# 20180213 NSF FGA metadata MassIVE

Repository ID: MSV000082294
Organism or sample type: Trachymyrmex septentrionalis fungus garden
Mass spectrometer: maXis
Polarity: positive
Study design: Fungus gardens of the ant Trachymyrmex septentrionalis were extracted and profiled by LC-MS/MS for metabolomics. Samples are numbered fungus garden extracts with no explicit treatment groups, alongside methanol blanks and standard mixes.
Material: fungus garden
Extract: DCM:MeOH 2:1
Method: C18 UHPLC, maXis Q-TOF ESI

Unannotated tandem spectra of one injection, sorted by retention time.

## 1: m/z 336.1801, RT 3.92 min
[120.0827, 127], [126.8790, 112], [146.0588, 80], [176.0422, 97], [207.0861, 112], [210.0720, 999], [211.0779, 344], [212.0753, 54], [227.1096, 47], [256.2380, 82], [266.0381, 70], [268.0608, 51], [276.1287, 50], [288.9976, 84], [295.1913, 67], [307.1497, 102], [334.2472, 43], [336.1768, 241]

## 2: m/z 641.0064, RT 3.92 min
[133.0703, 103], [175.0941, 99], [177.0958, 89], [177.1119, 123], [222.1232, 108], [229.0398, 99], [258.0985, 100], [319.0984, 119], [338.2020, 95], [351.9797, 129], [453.1456, 99], [455.1858, 89], [468.1262, 104], [482.0982, 110], [494.9679, 156], [602.0215, 999], [603.0170, 91], [603.9767, 89]

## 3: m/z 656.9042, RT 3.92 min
[124.0797, 441], [133.0834, 874], [133.1355, 168], [146.0721, 203], [166.0936, 251], [175.1078, 236], [177.1116, 999], [178.1126, 138], [221.1360, 154], [266.1634, 151], [313.1722, 132], [365.1584, 131], [372.1718, 148], [398.7195, 148], [398.8397, 148], [441.2890, 143], [445.9898, 162], [634.3046, 137]

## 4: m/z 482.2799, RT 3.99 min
[102.0650, 469], [133.0861, 999], [167.1155, 132], [175.0993, 132], [177.1100, 461], [196.0800, 177], [219.8576, 143], [221.1290, 211], [225.0927, 182], [264.7950, 132], [265.1681, 139], [330.9994, 137], [350.9032, 228], [360.0469, 152], [390.4751, 169], [391.2523, 132], [401.0968, 132], [405.9792, 150]

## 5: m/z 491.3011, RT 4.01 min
[102.0722, 330], [103.0733, 177], [131.0665, 157], [133.0861, 999], [135.0987, 126], [152.0399, 138], [166.0973, 387], [172.0785, 148], [177.1172, 357], [189.1375, 126], [212.9331, 122], [251.1262, 148], [283.1693, 127], [351.1440, 126], [353.0997, 127], [405.0854, 133], [447.2292, 132], [449.6958, 149]

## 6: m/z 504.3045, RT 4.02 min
[121.0716, 157], [133.0862, 999], [139.0748, 186], [144.0725, 165], [166.0850, 193], [177.1137, 330], [189.0661, 186], [190.0997, 171], [199.1258, 159], [218.0893, 150], [243.1098, 245], [277.1027, 154], [306.1079, 161], [306.1601, 279], [311.1903, 182], [326.1891, 197], [353.1889, 197], [373.1834, 173]

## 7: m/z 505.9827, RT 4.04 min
[102.0700, 602], [131.0705, 246], [133.0878, 999], [135.0631, 170], [169.0455, 205], [175.0925, 186], [177.1155, 503], [178.1206, 176], [197.0972, 174], [232.0889, 172], [235.1238, 215], [260.0287, 197], [323.0652, 172], [328.1705, 205], [350.1947, 276], [415.1550, 315], [416.0402, 178], [419.9995, 170]

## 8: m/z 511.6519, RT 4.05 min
[102.0690, 169], [113.0551, 167], [124.0626, 193], [131.0528, 163], [131.0709, 169], [133.0890, 999], [134.0921, 197], [144.0760, 202], [146.0920, 191], [166.1133, 177], [177.0963, 166], [177.1189, 372], [199.1994, 193], [221.1038, 164], [232.0079, 219], [327.1477, 163], [337.0378, 147], [415.0992, 178]

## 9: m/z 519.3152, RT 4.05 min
[115.0770, 97], [116.0708, 94], [117.0810, 108], [124.0736, 130], [131.0617, 128], [133.0875, 999], [176.0302, 89], [177.1102, 346], [180.0820, 103], [221.0671, 92], [231.1754, 89], [247.1198, 99], [251.0592, 101], [371.8943, 92], [409.2217, 109], [419.7157, 101], [462.0734, 97], [481.2861, 119]

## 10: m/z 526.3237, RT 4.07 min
[117.0698, 172], [124.0817, 179], [133.0828, 999], [134.0927, 145], [142.1169, 115], [154.1906, 203], [159.1012, 135], [177.1066, 285], [256.1364, 143], [266.0096, 132], [283.1728, 130], [291.0539, 118], [331.2087, 113], [349.1615, 122], [376.1877, 123], [428.6906, 118], [468.1582, 127], [512.2252, 118]

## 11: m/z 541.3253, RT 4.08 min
[111.0386, 155], [112.0742, 219], [113.0563, 257], [115.1268, 161], [133.0898, 999], [146.0941, 208], [150.0355, 139], [177.1167, 569], [178.1088, 222], [221.1574, 165], [229.1408, 154], [235.1171, 145], [237.0620, 154], [266.1187, 160], [437.2507, 257], [496.5994, 166], [525.3019, 181], [526.3362, 143]

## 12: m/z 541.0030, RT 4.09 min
[132.9143, 147], [133.0879, 999], [142.0714, 120], [146.0907, 129], [148.1160, 182], [159.0538, 132], [170.0410, 141], [177.0758, 133], [177.1092, 643], [183.1024, 136], [214.9305, 165], [281.2282, 148], [346.0994, 192], [349.0545, 120], [379.1221, 118], [393.2172, 212], [481.2458, 198], [539.3249, 135]

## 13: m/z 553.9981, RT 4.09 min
[103.0696, 155], [111.0702, 153], [117.0862, 150], [122.0675, 147], [124.0862, 337], [133.0874, 999], [136.1210, 144], [144.0838, 155], [177.1062, 439], [220.1114, 143], [221.1412, 383], [222.1596, 138], [264.1085, 153], [277.0971, 144], [339.2280, 161], [368.9840, 149], [437.2171, 164], [448.2736, 146]

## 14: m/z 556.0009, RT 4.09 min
[102.0637, 362], [124.0833, 439], [133.0863, 999], [144.0835, 393], [146.0960, 241], [166.0872, 178], [175.0997, 266], [177.1193, 522], [178.1209, 159], [203.1276, 266], [219.1188, 242], [221.1402, 446], [223.0278, 164], [243.1261, 171], [283.1817, 162], [303.1403, 154], [393.2114, 155], [397.2571, 159]

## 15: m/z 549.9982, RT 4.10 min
[99.0824, 218], [102.0712, 533], [124.0797, 160], [131.0678, 145], [133.0908, 999], [135.1085, 173], [145.0732, 210], [177.1151, 593], [217.0657, 150], [221.1395, 277], [233.0775, 166], [243.1219, 173], [309.2018, 160], [325.0971, 166], [354.9890, 160], [402.2328, 194], [420.0764, 155], [535.3408, 178]

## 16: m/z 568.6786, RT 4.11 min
[102.0579, 123], [114.0562, 125], [117.0892, 126], [118.0906, 116], [124.0725, 127], [133.0836, 999], [144.0698, 182], [166.1060, 119], [167.0966, 117], [177.1090, 423], [179.0887, 112], [188.1092, 142], [210.1191, 138], [265.1627, 137], [289.1189, 118], [333.8436, 116], [482.2608, 182], [525.3000, 148]

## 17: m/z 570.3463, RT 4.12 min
[113.0565, 218], [115.0738, 202], [124.0796, 233], [131.0713, 161], [133.0864, 999], [142.0948, 194], [163.1223, 175], [166.0948, 170], [177.0901, 293], [177.1138, 548], [188.1011, 231], [199.1336, 199], [221.1168, 194], [243.1204, 187], [265.1503, 230], [389.1800, 252], [437.2352, 194], [447.1813, 175]

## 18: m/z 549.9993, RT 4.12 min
[131.0710, 182], [133.0845, 999], [134.0851, 233], [143.0574, 242], [177.1079, 358], [178.1221, 176], [226.1388, 162], [299.0628, 195], [337.8265, 166], [354.0822, 205], [389.0311, 170], [393.2026, 195], [447.3904, 168], [453.2065, 221], [471.1375, 190], [509.2713, 174], [516.0321, 223], [548.0298, 182]

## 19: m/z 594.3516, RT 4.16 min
[102.0713, 305], [133.0554, 179], [133.0849, 999], [146.0930, 391], [164.0692, 139], [174.0681, 176], [177.1137, 436], [179.1173, 181], [221.1395, 172], [245.0316, 133], [253.0879, 179], [285.1485, 133], [304.1140, 239], [317.1350, 138], [369.2418, 171], [508.7387, 151], [546.2303, 128], [571.9467, 124]

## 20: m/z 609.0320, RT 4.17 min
[124.0820, 205], [131.0759, 225], [133.0851, 999], [134.0758, 195], [144.0545, 166], [146.0749, 180], [177.1130, 477], [221.1355, 418], [239.1600, 201], [302.1621, 233], [312.1089, 255], [327.0923, 265], [327.1216, 304], [340.1104, 208], [349.1735, 183], [358.6703, 212], [412.9575, 212], [559.8071, 168]

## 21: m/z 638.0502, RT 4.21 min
[124.0797, 181], [133.0897, 903], [146.0917, 321], [161.1139, 148], [166.0886, 192], [177.1105, 999], [178.1187, 200], [199.1268, 200], [210.1189, 161], [279.1527, 199], [287.0710, 165], [353.2202, 238], [426.1369, 181], [431.7321, 143], [514.9659, 170], [518.0032, 155], [544.4443, 202], [602.0222, 652]

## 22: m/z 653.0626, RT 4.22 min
[102.0727, 260], [117.0894, 178], [133.0862, 999], [133.1069, 239], [134.0945, 205], [144.0389, 224], [144.0771, 366], [174.0444, 199], [177.1142, 459], [178.1206, 201], [218.0521, 190], [221.1387, 174], [332.1441, 181], [353.2118, 179], [358.0211, 183], [528.9730, 222], [622.0370, 228], [646.0499, 201]

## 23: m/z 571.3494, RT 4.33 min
[103.0390, 140], [124.0742, 155], [133.0841, 999], [135.0988, 104], [144.0489, 94], [166.0910, 195], [177.0875, 122], [177.1200, 281], [214.0571, 116], [221.0960, 105], [221.1303, 105], [255.1821, 94], [437.2176, 113], [488.9798, 103], [545.7100, 106], [552.3121, 98], [567.0835, 133], [569.2784, 121]

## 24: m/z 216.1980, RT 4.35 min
[95.0729, 126], [97.0901, 147], [110.9836, 112], [130.0629, 152], [131.9254, 91], [133.9231, 83], [145.0642, 125], [153.9750, 113], [158.9043, 120], [162.1356, 131], [170.1939, 999], [171.1930, 112], [175.0869, 112], [181.9688, 277]

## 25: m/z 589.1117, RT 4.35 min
[115.0783, 195], [117.0942, 274], [133.0867, 999], [146.0835, 190], [166.0932, 187], [174.0549, 160], [177.1157, 856], [221.1321, 187], [244.1480, 132], [259.1030, 131], [298.6749, 128], [347.1540, 139], [391.1785, 159], [483.2451, 150], [507.2313, 128], [538.2916, 143], [547.3198, 143], [558.0087, 169]

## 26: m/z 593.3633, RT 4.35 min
[102.0731, 238], [121.0460, 183], [124.0477, 223], [124.0765, 440], [131.0727, 179], [133.0861, 797], [134.0859, 192], [155.0745, 219], [177.0585, 257], [177.1070, 999], [196.0635, 181], [265.1848, 177], [266.0979, 179], [336.1706, 188], [466.8874, 179], [537.3164, 226], [538.7800, 202], [542.8667, 181]

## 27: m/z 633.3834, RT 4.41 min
[102.0652, 518], [117.0933, 214], [131.0687, 347], [133.0847, 792], [144.0748, 175], [144.0988, 236], [146.0943, 185], [155.0958, 289], [177.1103, 999], [177.1449, 290], [179.1358, 171], [188.1257, 193], [213.1339, 179], [216.1219, 267], [221.1700, 286], [245.1653, 168], [383.1823, 168], [437.2384, 181]

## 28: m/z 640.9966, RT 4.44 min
[102.0666, 728], [115.0908, 191], [124.0794, 218], [131.0693, 225], [133.0893, 699], [146.0961, 214], [166.1044, 289], [177.1167, 678], [192.8543, 264], [196.0845, 197], [199.1265, 224], [267.1122, 191], [326.1913, 193], [513.8049, 204], [517.9995, 204], [559.3054, 212], [601.9852, 243], [602.0286, 999]

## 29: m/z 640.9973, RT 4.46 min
[102.0669, 441], [133.0867, 486], [135.1033, 324], [177.1080, 699], [218.0271, 389], [221.0683, 310], [255.1032, 355], [278.0294, 303], [286.9629, 317], [294.1506, 344], [321.1447, 317], [355.3935, 327], [366.7864, 324], [372.1935, 458], [441.5088, 379], [469.6801, 307], [602.0127, 999], [603.0364, 510]

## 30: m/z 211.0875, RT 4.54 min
[97.9387, 48], [115.0619, 142], [140.0132, 50], [166.0486, 91], [167.0671, 100], [169.0828, 757], [170.0867, 107], [171.0885, 54], [179.0694, 60], [185.0625, 54], [185.0816, 82], [187.0261, 44], [192.0552, 109], [193.0086, 66], [193.0581, 281], [193.0835, 999], [194.0622, 130], [194.0958, 110]
